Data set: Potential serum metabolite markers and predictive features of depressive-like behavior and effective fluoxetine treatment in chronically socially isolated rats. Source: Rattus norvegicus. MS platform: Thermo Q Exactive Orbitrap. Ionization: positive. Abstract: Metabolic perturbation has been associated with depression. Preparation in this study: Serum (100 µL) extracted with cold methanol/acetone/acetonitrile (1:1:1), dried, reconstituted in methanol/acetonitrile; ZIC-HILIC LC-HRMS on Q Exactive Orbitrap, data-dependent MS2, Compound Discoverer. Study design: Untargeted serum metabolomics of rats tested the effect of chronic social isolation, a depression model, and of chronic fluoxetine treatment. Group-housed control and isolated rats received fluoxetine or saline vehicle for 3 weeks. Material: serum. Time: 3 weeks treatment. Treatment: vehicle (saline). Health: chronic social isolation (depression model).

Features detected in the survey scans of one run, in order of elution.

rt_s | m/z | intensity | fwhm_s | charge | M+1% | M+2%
1046 | 153.1132 | 3.2e5 | 16 | - | - | -
1046 | 138.1023 | 3.0e4 | 13 | - | - | -
1046 | 136.0867 | 2.9e4 | 30 | - | - | -
1046 | 94.0619 | 2.9e4 | 139 | - | - | -
1046 | 240.1007 | 2.4e4 | 23 | - | - | -
1046 | 119.0602 | 1.8e4 | 49 | - | - | -
1049 | 145.0969 | 7.8e4 | 26 | - | - | -
1052 | 129.1021 | 7.9e5 | 16 | 1 | 6 | -
1052 | 120.0654 | 2.4e5 | 16 | - | - | -
1052 | 76.0393 | 2.3e5 | 63 | - | - | -
1052 | 195.1602 | 8.5e4 | 20 | - | - | -
1052 | 213.0978 | 5.9e4 | 13 | - | - | -
1052 | 112.0994 | 4.8e4 | 20 | - | - | -
1055 | 192.1016 | 2.0e4 | 152 | - | - | -
1065 | 144.9819 | 8.4e5 | 72 | - | - | -
1065 | 163.1074 | 2.3e5 | 17 | - | - | -
1065 | 170.1649 | 2.1e5 | 13 | - | - | -
1065 | 112.0392 | 2.1e4 | 142 | - | - | -
1069 | 64.0159 | 8.7e5 | 33 | - | - | -
1069 | 130.0861 | 6.2e5 | 103 | - | - | -
1069 | 128.0704 | 5.3e5 | 69 | - | - | -
1069 | 141.1132 | 3.2e5 | 50 | - | - | -
1069 | 81.0422 | 3.7e4 | 135 | - | - | -
1069 | 520.3101 | 3.5e4 | 17 | 2 | 80 | -
1069 | 163.1326 | 2.3e4 | 455 | - | - | -
1069 | 169.0419 | 1.9e4 | 40 | - | - | -
1072 | 118.0861 | 1.6e6 | 26 | - | - | -
1072 | 151.6253 | 5.9e5 | 20 | 2 | 16 | -
1072 | 120.0653 | 2.4e5 | 168 | - | - | -
1072 | 393.2966 | 8.2e4 | 129 | - | - | -
1072 | 131.1622 | 7.1e4 | 670 | - | - | -
1072 | 413.2651 | 4.1e4 | 119 | - | - | -
1072 | 164.0915 | 3.6e4 | 86 | - | - | -
1072 | 139.0864 | 3.4e4 | 158 | - | - | -
1072 | 168.0652 | 3.3e4 | 244 | - | - | -
1072 | 178.0859 | 2.4e4 | 132 | - | - | -
1072 | 165.1119 | 2.3e4 | 99 | - | - | -
1072 | 300.2011 | 1.9e4 | 30 | - | - | -
1075 | 164.9203 | 3.2e4 | 129 | - | - | -
1075 | 302.2428 | 3.1e4 | 13 | - | - | -
1075 | 151.0863 | 2.8e4 | 452 | - | - | -
1075 | 155.0812 | 2.5e4 | 201 | - | - | -
1075 | 132.9869 | 2.4e4 | 145 | - | - | -
1075 | 137.1071 | 2.1e4 | 96 | - | - | -
1079 | 189.1343 | 1.9e5 | 17 | - | - | -
1079 | 295.1493 | 1.3e5 | 20 | - | - | -
1079 | 176.1132 | 3.2e4 | 89 | - | - | -
1079 | 317.1311 | 2.3e4 | 13 | - | - | -
1082 | 172.0964 | 2.5e4 | 221 | - | - | -
1082 | 149.0707 | 2.2e4 | 284 | - | - | -
1082 | 147.1619 | 2.0e4 | 112 | - | - | -
1082 | 167.0812 | 1.9e4 | 46 | - | - | -
1082 | 75.0570 | 1.8e4 | 168 | - | - | -
1085 | 226.9510 | 1.1e5 | 159 | - | - | -
1085 | 140.0679 | 5.5e4 | 142 | - | - | -
1085 | 127.1228 | 5.1e4 | 13 | - | - | -
1085 | 276.1658 | 3.7e4 | 33 | - | - | -
1085 | 136.0479 | 2.9e4 | 129 | - | - | -
1088 | 331.1466 | 3.4e5 | 13 | - | - | -
1088 | 232.1399 | 2.7e5 | 13 | - | - | -
1088 | 291.1542 | 2.6e5 | 13 | - | - | -
1088 | 353.1285 | 8.8e4 | 13 | - | - | -
1088 | 273.1437 | 5.1e4 | 10 | - | - | -
1088 | 230.2110 | 4.3e4 | 313 | - | - | -
1088 | 144.0806 | 3.9e4 | 155 | - | - | -
1088 | 121.0646 | 2.0e4 | 294 | - | - | -
1088 | 138.0660 | 1.9e4 | 155 | - | - | -
1088 | 124.0823 | 1.8e4 | 228 | - | - | -
1092 | 139.0976 | 6.5e5 | 17 | 1 | 6 | -
1092 | 74.0600 | 5.8e5 | 152 | - | - | -
1092 | 151.0962 | 2.3e5 | 729 | - | - | -
1092 | 225.0865 | 2.0e5 | 336 | - | - | -
1092 | 122.0711 | 7.1e4 | 17 | - | - | -
1092 | 189.0730 | 5.7e4 | 50 | - | - | -
1092 | 250.1770 | 5.3e4 | 126 | - | - | -
1092 | 251.1849 | 4.8e4 | 184 | - | - | -
1092 | 180.0863 | 4.3e4 | 155 | - | - | -
1092 | 242.9248 | 3.0e4 | 56 | - | - | -
1092 | 140.0704 | 2.9e4 | 82 | - | - | -
1092 | 134.0810 | 2.3e4 | 60 | - | - | -
1092 | 784.5793 | 2.1e4 | 20 | - | - | -
1092 | 184.1442 | 2.0e4 | 56 | - | - | -
1092 | 294.9381 | 2.0e4 | 132 | - | - | -
1092 | 238.0820 | 1.9e4 | 66 | - | - | -
1092 | 368.4243 | 1.8e4 | 53 | - | - | -
1092 | 195.0874 | 1.8e4 | 40 | - | - | -
1092 | 168.1016 | 1.8e4 | 79 | - | - | -
1095 | 144.9819 | 1.1e6 | 135 | - | - | -
1095 | 64.0159 | 8.6e5 | 86 | - | - | -
1095 | 114.0660 | 7.5e5 | 290 | - | - | -
1095 | 130.1588 | 6.5e5 | 175 | - | - | -
1095 | 125.0150 | 4.7e5 | 568 | - | - | -
1095 | 173.0781 | 2.8e5 | 545 | - | - | -
1095 | 114.0912 | 2.8e5 | 297 | - | - | -
1095 | 194.1173 | 2.3e5 | 879 | - | - | -
1095 | 61.0286 | 1.9e5 | 73 | - | - | -
1095 | 83.0525 | 8.2e4 | 20 | - | - | -
1095 | 208.0601 | 8.2e4 | 884 | - | - | -
1095 | 83.0688 | 7.7e4 | 20 | - | - | -
1095 | 97.0395 | 7.5e4 | 822 | - | - | -
